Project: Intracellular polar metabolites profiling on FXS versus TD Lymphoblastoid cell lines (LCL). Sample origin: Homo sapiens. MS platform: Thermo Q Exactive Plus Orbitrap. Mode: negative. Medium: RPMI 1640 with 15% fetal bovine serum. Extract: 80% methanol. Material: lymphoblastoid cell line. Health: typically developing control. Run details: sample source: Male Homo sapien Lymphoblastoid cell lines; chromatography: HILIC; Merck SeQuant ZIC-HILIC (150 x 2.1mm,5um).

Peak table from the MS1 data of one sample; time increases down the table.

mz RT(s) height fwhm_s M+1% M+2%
177.009 566 1.2e5 6 - -
228.089 566 1.0e5 7 - -
513.823 566 9.5e4 19 - -
241.181 566 8.8e4 4 - -
404.054 566 7.8e4 20 - -
428.846 566 7.7e4 11 - -
227.105 566 7.1e4 4 - -
226.073 566 6.8e4 4 - -
629.897 566 6.7e4 7 - -
230.105 566 6.5e4 7 - -
239.993 566 6.3e4 7 - -
510.860 566 6.2e4 20 - -
254.105 566 6.1e4 4 - -
257.176 566 5.8e4 4 - -
330.871 566 5.6e4 13 - -
298.859 566 5.1e4 19 - -
412.883 567 4.2e5 17 - -
314.893 567 1.5e5 13 - -
118.950 567 1.4e5 27 - -
586.855 567 1.2e5 14 - -
225.089 567 1.1e5 4 - -
280.036 567 9.1e4 13 - -
684.832 567 8.8e4 4 - -
526.824 567 5.3e4 16 - -
412.870 568 4.4e5 11 18 24
236.903 568 2.6e5 10 - -
116.034 568 2.2e5 85 - -
480.983 568 1.8e5 11 10 -
415.846 568 1.5e5 17 - -
510.846 568 7.9e4 13 13 -
416.851 568 7.0e4 17 - -
397.890 568 6.9e4 16 - -
488.878 569 2.2e5 14 - -
316.869 569 1.2e5 18 - -
475.990 569 4.3e4 11 - -
115.039 570 3.9e5 55 - -
181.071 570 3.0e5 13 - -
140.976 570 2.7e5 11 - -
398.886 570 2.4e5 13 - -
142.974 570 1.6e5 9 - -
